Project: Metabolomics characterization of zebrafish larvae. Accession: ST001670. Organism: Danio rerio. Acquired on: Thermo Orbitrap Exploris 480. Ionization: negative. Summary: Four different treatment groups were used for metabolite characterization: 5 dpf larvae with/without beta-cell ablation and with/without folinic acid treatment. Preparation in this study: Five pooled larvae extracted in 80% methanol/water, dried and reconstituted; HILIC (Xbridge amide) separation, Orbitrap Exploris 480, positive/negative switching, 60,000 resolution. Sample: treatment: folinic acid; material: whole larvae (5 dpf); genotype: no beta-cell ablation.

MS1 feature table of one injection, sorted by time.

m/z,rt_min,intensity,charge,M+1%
397.116,5.77,1.0e5,-,-
104.025,5.78,4.3e5,1,7
159.034,5.78,1.2e5,-,-
120.032,5.80,2.7e5,-,-
159.028,5.81,3.8e5,-,-
103.015,5.81,1.0e5,-,-
91.031,5.81,6.5e4,-,-
227.201,5.81,5.9e4,-,-
198.019,5.84,8.4e4,-,-
297.244,5.84,6.9e4,-,-
209.080,5.86,4.1e5,-,-
152.029,5.86,1.6e5,-,-
303.130,5.86,8.9e4,-,-
265.100,5.86,8.3e4,-,-
91.031,5.87,5.8e4,-,-
114.031,5.88,9.9e4,-,-
103.015,5.89,1.1e5,-,-
163.072,5.90,6.3e4,-,-
95.025,5.92,2.8e5,-,-
746.580,5.92,9.2e4,-,-
782.582,5.93,1.2e5,1,57
785.583,5.93,6.9e4,-,-
233.097,5.93,5.8e4,-,-
103.015,5.94,1.1e5,-,-
788.522,5.94,8.4e4,-,-
97.004,5.96,9.9e4,-,-
141.020,5.96,7.6e4,-,-
140.010,5.96,7.1e4,-,-
236.043,5.97,2.0e5,1,11
193.013,5.98,7.0e4,-,-
864.576,6.01,2.7e5,1,59
876.576,6.01,9.3e4,1,56
763.511,6.02,2.7e5,-,-
720.497,6.02,6.8e4,-,-
287.036,6.02,6.3e4,-,-
799.559,6.03,8.0e4,-,-
79.030,6.04,6.3e5,1,5
104.025,6.04,3.5e5,1,8
849.567,6.04,2.3e5,-,-
746.513,6.04,1.1e5,1,56
95.025,6.05,2.7e5,-,-
114.031,6.05,1.4e5,-,-
248.060,6.05,9.5e4,-,-
225.024,6.05,8.5e4,-,-
158.034,6.05,6.6e4,-,-
199.049,6.06,9.4e4,-,-
840.530,6.06,7.9e4,1,54
251.059,6.07,3.6e5,1,11
140.986,6.07,3.1e5,-,-
130.051,6.07,1.1e5,-,-
762.508,6.09,5.9e5,-,-
873.576,6.09,1.5e5,-,-
773.544,6.09,6.6e4,1,36
238.996,6.10,3.1e5,-,-
265.075,6.10,2.4e5,-,-
274.112,6.10,2.2e5,-,-
222.100,6.10,1.6e5,-,-
221.039,6.10,1.6e5,1,14
182.997,6.10,1.0e5,-,-
254.991,6.10,9.3e4,-,-
764.514,6.10,8.0e4,-,-
870.577,6.10,5.8e4,-,-
271.023,6.11,1.2e5,-,-
186.013,6.11,9.2e4,-,-
214.996,6.11,6.9e4,-,-
253.012,6.12,2.0e5,-,-
165.023,6.12,1.2e5,-,-
255.009,6.12,6.4e4,-,-
254.015,6.12,6.2e4,-,-
88.004,6.13,4.9e5,-,-
741.902,6.13,1.1e5,2,64
231.087,6.13,8.5e4,-,-
223.002,6.13,6.3e4,-,-
139.985,6.14,2.3e5,-,-
176.039,6.14,1.8e5,-,-
158.082,6.14,1.8e5,-,-
229.108,6.14,1.2e5,-,-
292.086,6.14,7.4e4,-,-
210.044,6.15,1.5e5,-,-
237.044,6.15,6.5e4,-,-
296.100,6.17,2.8e5,-,-
212.050,6.17,1.6e5,-,-
168.060,6.18,4.8e5,1,10
264.107,6.18,4.4e5,-,-
79.030,6.18,3.7e5,-,-
539.250,6.18,2.2e5,1,27
91.004,6.18,7.6e4,-,-
211.109,6.18,7.4e4,-,-
436.146,6.18,7.1e4,-,-
263.104,6.18,6.8e4,-,-
381.153,6.18,6.5e4,-,-
326.074,6.19,6.1e5,1,12
215.997,6.19,5.6e5,-,-
205.035,6.19,4.6e5,-,-
537.234,6.19,4.5e5,1,36
318.029,6.19,4.2e5,1,22
226.124,6.19,3.4e5,-,-
88.040,6.19,2.8e5,-,-
281.099,6.19,2.5e5,-,-
200.986,6.19,2.5e5,-,-
